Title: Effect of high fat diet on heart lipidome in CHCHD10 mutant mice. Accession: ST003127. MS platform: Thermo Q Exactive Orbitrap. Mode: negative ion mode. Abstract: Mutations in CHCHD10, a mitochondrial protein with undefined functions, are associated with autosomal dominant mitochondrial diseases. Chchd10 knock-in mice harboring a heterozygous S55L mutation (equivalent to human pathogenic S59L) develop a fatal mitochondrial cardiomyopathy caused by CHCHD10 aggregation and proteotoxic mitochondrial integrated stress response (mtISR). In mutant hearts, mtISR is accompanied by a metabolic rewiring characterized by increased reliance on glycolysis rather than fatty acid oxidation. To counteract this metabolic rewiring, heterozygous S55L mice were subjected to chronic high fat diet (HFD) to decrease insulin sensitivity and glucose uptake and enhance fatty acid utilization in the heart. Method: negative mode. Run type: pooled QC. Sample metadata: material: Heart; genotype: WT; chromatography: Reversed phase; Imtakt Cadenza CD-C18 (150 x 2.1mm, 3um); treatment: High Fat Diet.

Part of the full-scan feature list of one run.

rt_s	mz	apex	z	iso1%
1335	1518.9487	1.1e5	-	-
1335	718.5751	1.1e5	1	63
1336	734.5917	7.9e5	1	48
1336	1565.9521	7.8e5	-	-
1336	946.7902	3.2e5	1	52
1336	667.6549	1.7e5	-	-
1336	1085.7797	1.1e5	1	75
1336	718.6360	1.1e5	1	68
1336	795.4799	1.1e5	-	-
1336	792.4819	1.0e5	-	-
1336	309.1704	9.4e4	-	-
1337	1004.7690	5.3e5	1	68
1337	932.7750	3.4e5	1	62
1337	807.6826	2.2e5	1	63
1337	624.5935	2.0e5	1	56
1337	797.4809	1.3e5	-	-
1337	918.7587	1.2e5	1	69
1337	1417.9155	1.2e5	1	104
1337	907.6758	9.4e4	-	-
1337	748.4024	1.2e5	-	-
1338	1566.9513	5.4e5	1	61
1338	887.7226	5.1e5	-	-
1338	1030.7845	3.0e5	1	72
1338	761.6117	2.1e5	-	-
1338	765.5216	1.4e5	-	-
1338	889.7287	1.1e5	-	-
1338	683.5330	9.9e4	-	-
1338	904.7123	9.9e4	-	-
1339	786.6349	2.1e5	1	57
1339	650.6096	1.6e5	1	47
1339	888.7260	2.7e5	-	-
1341	1393.9168	6.8e5	1	85
1341	1415.8989	1.2e5	-	-
1341	1569.9770	2.8e5	1	89
1341	1541.9477	1.8e5	-	-
1341	1593.9795	1.7e5	1	87
1341	1061.7792	1.2e5	-	-
1341	1023.7636	8.9e4	-	-
1341	1441.9134	8.5e4	1	80
1341	1419.9329	6.6e5	1	92
1341	1491.9280	1.5e5	1	81
1341	980.7690	1.1e5	1	76
1342	1443.9321	3.1e5	1	94
1342	1552.9053	1.1e5	1	66
1342	1530.9255	9.5e4	1	88
1343	1467.9273	6.3e5	1	92
1343	1542.9488	1.5e5	-	-
1343	1014.7821	1.3e5	-	-
1343	1422.9435	9.5e4	-	-
1343	1536.9202	8.5e4	-	-
1345	1012.7698	5.9e5	1	55
1345	828.6489	3.4e5	1	62
1345	1580.9321	1.3e5	1	100
1345	793.6559	1.0e5	1	64
1345	738.6619	1.0e5	-	-
1345	985.7474	5.9e5	1	58
1345	1585.9341	9.0e4	1	114
1346	407.2814	9.7e4	1	18
1347	1533.9204	1.6e5	1	89
1347	380.2715	1.4e5	-	-
1347	696.6416	1.4e5	-	-
1347	706.6351	7.7e5	1	51
1347	747.9804	3.4e5	-	-
1347	1496.1206	3.1e5	1	92
1347	453.2870	1.6e5	-	-
1347	1028.7685	1.4e5	1	71
1347	723.6260	1.4e5	1	48
1348	236.1052	1.8e5	-	-
1348	373.9942	1.3e5	2	49
1348	1496.2175	1.3e5	1	100
1349	379.2683	6.8e5	-	-
1349	1037.7790	5.9e5	1	73
1349	293.1760	5.5e5	-	-
1349	747.4789	4.6e5	-	-
1349	1433.9471	3.3e5	1	105
1349	1151.8104	2.7e5	1	65
1349	374.2448	1.4e5	-	-
1349	685.6103	1.4e5	-	-
1350	669.6235	5.5e5	1	28
1350	708.6413	1.2e5	-	-
1350	730.6391	1.1e5	-	-
1350	763.6032	3.2e5	1	46
1350	1369.9169	1.9e5	1	82
1350	221.1543	1.2e5	-	-
1350	760.7635	1.0e5	-	-
1350	680.5709	1.0e5	-	-
1351	670.5911	8.7e5	1	36
1351	1011.7634	7.0e5	-	-
1351	634.6113	4.0e5	1	46
1351	794.5960	1.6e5	1	71
1351	748.6068	1.5e5	1	39
1351	946.7899	1.0e5	1	67
1351	289.0561	9.0e4	-	-
1352	1056.7999	3.8e5	1	76
1352	988.7729	1.3e5	1	66
1352	689.0048	1.2e5	-	-
1352	1493.9427	6.4e5	1	74
1352	1443.9287	3.3e5	1	67
1352	1571.9897	2.2e5	1	92
1352	759.7596	2.1e5	-	-
1352	817.6501	1.6e5	1	48
1353	1483.9595	1.2e5	-	-
1353	242.1756	8.6e4	-	-
1354	779.5982	5.3e5	1	62
1354	1065.9939	1.1e5	-	-
1354	664.6241	8.9e4	-	-
1355	1466.9736	3.5e5	-	-
1355	581.5261	1.8e5	-	-
1355	1390.8817	1.4e5	-	-
1355	735.4783	2.7e5	-	-
1355	1447.5040	2.4e5	-	-
1356	1547.8890	1.2e5	-	-
1357	665.6214	2.0e5	-	-
1357	735.9796	2.9e5	-	-
1358	361.9940	7.9e5	2	43
1358	362.2449	7.7e5	-	-
1358	1449.4282	4.2e5	-	-
1358	1447.5573	3.1e5	-	-
1358	362.1187	2.0e5	-	-
1358	710.9727	1.0e5	-	-
1358	1448.2061	7.2e5	1	99
1358	1450.3779	2.2e5	-	-
1358	1451.8806	1.1e5	-	-
1359	766.5385	4.3e5	-	-
1359	1449.7272	2.9e5	-	-
1359	361.8723	2.7e5	-	-
1359	1432.9372	2.2e5	-	-
1359	361.7416	1.1e5	-	-
1360	832.4618	8.1e5	1	31
1360	748.9877	4.0e5	2	85
1360	725.4852	2.8e5	-	-
1360	1032.7995	2.9e5	1	58
1360	1118.1975	2.5e5	2	100
1362	748.4853	4.6e5	1	74
1363	720.6509	2.1e5	-	-
1363	609.5569	1.8e5	-	-
1364	766.5391	6.5e5	-	-
1364	790.5382	5.3e5	1	55
1364	774.5435	3.4e5	1	49
1364	792.5541	2.8e5	-	-
1364	830.5901	2.2e5	-	-
1364	750.5435	2.1e5	-	-
1365	695.9947	2.7e5	1	41
1365	683.6383	1.6e5	-	-
1365	1520.9619	1.6e5	-	-
1365	637.5886	1.2e5	-	-
1365	453.2868	1.9e5	-	-
1365	776.4332	1.2e5	-	-
1365	481.1616	1.2e5	-	-
1365	1371.9301	1.2e5	-	-
1366	1461.9786	6.7e5	1	66
1366	684.6062	5.0e5	1	41
1366	1548.9958	4.3e5	1	92
1366	648.6269	4.3e5	1	50
1366	1039.7939	2.9e5	1	91
1366	690.0043	2.9e5	-	-
1366	831.8179	1.4e5	-	-
1366	762.5007	9.6e4	-	-
1367	1013.7783	5.1e5	1	65
1367	652.6244	4.2e5	1	54
1367	634.8807	1.3e5	-	-
1367	749.9952	1.3e5	-	-
1367	610.5609	8.9e4	-	-
1367	678.6401	2.6e5	1	51
1368	1266.9857	2.4e5	-	-
1368	474.2850	1.0e5	-	-
1369	1166.9907	1.6e5	-	-
1369	1512.9996	1.0e5	-	-
1369	362.6223	8.6e4	-	-
1370	1450.7912	7.4e5	1	47
1370	1449.7347	3.3e5	-	-
1370	362.4976	3.2e5	-	-
1370	362.7487	3.2e5	-	-
1370	233.1540	1.7e5	-	-
1370	1400.9556	1.6e5	-	-
1371	481.3316	1.1e5	-	-
1372	1481.9801	4.6e5	1	94
1372	369.2521	1.1e5	-	-
1372	1450.1679	9.0e5	1	76
1372	1455.9700	7.8e5	-	-
1372	1450.1285	5.9e5	1	96
1372	1450.2217	3.4e5	-	-
1372	473.2821	2.5e5	-	-
1372	1448.5206	1.6e5	1	108
1372	1434.9580	1.5e5	-	-
1372	1451.3876	1.4e5	-	-
1373	215.0097	3.4e5	1	10
1373	801.8064	2.2e5	-	-
1373	737.4941	9.2e5	2	110
1373	766.5394	5.1e5	1	49
1373	790.5394	5.1e5	-	-
1373	609.5575	2.6e5	-	-
1373	830.5923	2.4e5	-	-
1373	832.6064	2.2e5	-	-
1373	774.5433	2.0e5	-	-
1373	638.5730	2.0e5	-	-
1375	1456.9729	6.0e5	-	-
1376	708.6510	8.9e5	-	-
1376	697.6540	4.1e5	1	27
1376	369.0011	1.3e5	-	-
1376	710.6574	1.6e5	-	-
1376	695.4654	8.7e4	-	-
1377	1553.0259	1.3e5	1	61
1377	1465.9690	8.2e5	-	-
1377	1475.8382	2.0e5	-	-
1377	802.8100	1.1e5	-	-
1377	271.0452	8.6e4	-	-
1378	1437.9783	6.8e5	1	86
1378	709.6544	4.3e5	-	-
1378	833.4726	3.7e5	1	41
1378	666.6392	1.4e5	-	-
1378	859.4886	1.2e5	-	-
1378	1490.0116	1.2e5	-	-
1378	691.0014	8.5e5	-	-
1378	1431.9701	2.5e5	1	109
1378	774.5439	1.9e5	-	-
1378	854.5915	1.9e5	-	-
1378	1566.9640	1.7e5	-	-
1378	767.5426	1.6e5	-	-
1378	1411.9642	1.4e5	1	102
1378	1395.9330	8.9e4	-	-
1378	1547.9875	8.7e4	-	-
1378	776.5580	8.3e4	-	-
1379	1166.9906	9.8e4	-	-
1379	477.1606	8.7e4	-	-
1379	236.1055	1.7e5	-	-
1379	294.1784	1.1e5	-	-
1379	459.3257	8.5e4	-	-
1379	1407.9697	6.9e5	1	83
1379	1491.0144	1.2e5	1	53
1379	1374.9526	1.0e5	-	-
1379	1447.7777	8.8e4	-	-
1380	694.9945	6.7e5	-	-
1380	1433.9851	4.5e5	-	-
1380	453.2870	1.7e5	-	-
1381	380.2720	1.7e5	-	-
1381	1373.9480	1.6e5	-	-
1381	723.4783	1.5e5	-	-
1382	1434.9898	4.1e5	-	-
1382	1452.1845	2.7e5	1	106
1382	363.0009	1.2e5	-	-
1382	1134.2263	9.9e4	-	-
1383	1457.9828	8.5e5	1	95
1383	1198.8768	5.4e5	1	62
1383	1224.8921	2.7e5	1	93
1383	1522.9792	1.2e5	-	-
1383	363.2524	1.2e5	-	-
1383	735.0431	1.2e5	-	-
1383	885.5492	9.4e4	-	-
1384	1265.9819	6.9e5	-	-
1384	739.0030	2.9e5	2	75
1384	1478.8562	1.5e5	-	-
1384	407.2809	1.1e5	-	-
1384	696.9913	1.0e5	-	-
1384	832.6056	9.4e4	-	-
1384	1452.7547	9.3e4	2	131
1384	725.9957	3.8e5	-	-
1384	795.6250	2.2e5	-	-
1384	1479.2059	1.6e5	-	-
1384	221.1547	1.3e5	-	-
1384	223.0277	1.0e5	-	-
1385	481.1613	1.1e5	-	-
1385	1479.1692	9.0e4	-	-
1385	1121.7229	9.9e4	-	-
1386	794.6209	4.0e5	-	-
1386	738.5015	3.0e5	-	-
1386	1242.9028	2.2e5	1	87
1386	1226.9013	1.0e5	-	-
1386	726.4976	2.4e5	-	-
1387	1510.0152	1.8e5	1	75
1387	793.6134	1.4e5	-	-
1387	1065.9952	1.1e5	-	-
1387	710.6658	8.2e4	-	-
1387	279.2321	8.5e4	-	-
1387	379.2687	6.2e5	-	-
1387	1439.9960	3.8e5	1	87
1387	722.6665	2.1e5	-	-
1388	1466.0054	8.9e5	1	85
1388	1414.9859	1.5e5	-	-
1388	1413.9825	1.0e5	-	-
1389	1530.0355	3.3e5	-	-
1389	680.6546	1.2e5	1	54
1389	723.6703	1.1e5	1	39
1389	1409.9841	4.3e5	-	-
1389	847.6615	8.5e4	-	-
1391	1100.8260	5.1e5	1	86
1391	1492.0267	2.4e5	1	102
1391	1531.0392	1.8e5	-	-
1391	844.8572	1.1e5	-	-
1391	1459.9980	7.3e5	1	83
1391	689.0051	1.6e5	-	-
1392	1410.9889	3.7e5	1	48
1392	1375.9622	1.0e5	1	106
1394	1436.0015	8.5e5	1	92
1394	843.8536	1.4e5	-	-
1394	473.2824	1.2e5	-	-
1396	1532.0506	9.4e4	-	-
1396	1486.0112	9.5e5	1	80
1396	1512.0300	2.8e5	1	84
1396	1076.8261	2.6e5	1	75
1396	768.7086	1.1e5	-	-
1396	1114.8415	9.5e4	1	80
1397	1226.9091	6.0e5	1	87
1397	724.6819	1.0e5	1	48
1397	1442.0128	2.1e5	-	-
1397	1444.0219	9.8e4	-	-
1397	1470.0330	9.3e4	-	-
1398	854.5915	4.5e5	1	49
1398	774.5444	3.4e5	1	43
1398	832.6072	3.1e5	1	39
1398	767.5425	2.8e5	1	38
1398	830.5922	2.7e5	1	55
1398	878.5921	2.3e5	1	56
1398	885.5500	2.1e5	1	59
1398	826.5607	1.5e5	1	56
1398	776.5592	1.4e5	1	45
1398	850.5594	1.4e5	1	68
1398	793.5582	1.3e5	1	51
1398	880.6063	1.3e5	-	-
1398	750.5445	1.3e5	1	44
1398	742.5393	1.2e5	-	-
1398	834.5290	1.1e5	-	-
1398	831.6592	1.1e5	-	-
1398	802.5614	9.4e4	1	60
1398	859.6903	9.3e4	-	-
1398	778.5732	9.1e4	-	-
1398	762.5081	9.1e4	1	58
1398	667.6078	9.0e4	-	-
1398	638.5730	8.8e4	-	-
1400	1462.0127	4.2e5	1	73
1400	1489.0322	2.8e5	-	-
1400	1052.8263	2.1e5	-	-
1400	1443.0157	2.0e5	-	-
1400	1415.9961	1.2e5	1	75
1401	634.8815	2.1e5	-	-
1401	1469.0294	1.9e5	-	-
1402	1490.0402	1.6e5	-	-
1402	1053.8300	1.3e5	-	-
1402	635.8821	9.9e4	-	-
1402	1495.0442	1.1e5	-	-
1402	881.4773	1.1e5	-	-
1402	1169.9687	9.4e4	-	-
1404	1438.0139	5.0e5	1	88
1405	885.9012	1.2e5	-	-
1406	1128.8578	2.1e5	1	70
1406	1483.0404	7.2e5	1	43
1407	632.8863	9.9e4	-	-
1407	1515.0530	9.7e4	-	-
1409	1509.0601	2.6e5	1	42
1409	1466.0387	9.4e4	-	-
1409	1418.0117	1.3e5	-	-
1409	633.8854	1.0e5	-	-
1410	1105.8621	8.7e4	-	-
1411	850.5608	1.3e5	1	37
1411	1419.0156	8.4e4	-	-
1412	1104.8577	1.3e5	-	-
1413	1054.8425	1.1e5	-	-
1414	1467.0465	8.8e4	-	-
1414	1434.0407	9.9e4	-	-
1417	848.7719	1.7e5	1	60
1417	874.7875	1.8e5	1	54
1418	1459.0473	3.3e5	1	42
1418	265.1479	1.4e5	1	20
1418	1485.0702	1.2e5	1	27
1419	312.1724	1.7e5	1	15
1421	231.9317	4.7e5	-	-
1426	339.2000	7.3e5	1	20
1426	602.8916	1.2e5	-	-
1430	326.1879	1.9e5	-	-
1432	854.5922	3.9e5	-	-
1432	885.5506	3.7e5	1	54
1432	297.1531	3.1e5	-	-
1432	832.6080	3.1e5	1	48
1432	830.5928	2.8e5	1	59
1432	804.5765	2.2e5	1	51
1432	775.5493	2.1e5	1	78
1432	826.5614	2.1e5	1	60
1432	746.5139	2.1e5	1	66
1432	834.5302	1.9e5	1	51
1432	850.5605	1.8e5	1	60
1432	742.5398	1.5e5	1	51
1432	793.5591	1.4e5	-	-
1432	880.6063	1.3e5	1	50
1432	768.5470	1.1e5	-	-
1432	666.6048	1.1e5	1	36
1432	1185.7373	1.1e5	1	61
1432	748.5270	1.1e5	-	-
1432	831.6595	1.1e5	-	-
1432	1418.1048	1.1e5	1	105
1432	802.5631	1.0e5	-	-
1432	856.6037	1.0e5	-	-
1432	852.5755	9.7e4	1	37
1432	751.5482	9.1e4	-	-
1432	692.6206	8.7e4	-	-
1432	638.5727	8.6e4	-	-
1432	609.5575	8.2e4	-	-
1433	876.8033	1.6e5	1	61
1433	902.8192	1.1e5	1	75
1434	850.5602	1.6e5	-	-
1437	723.4792	1.1e5	2	95
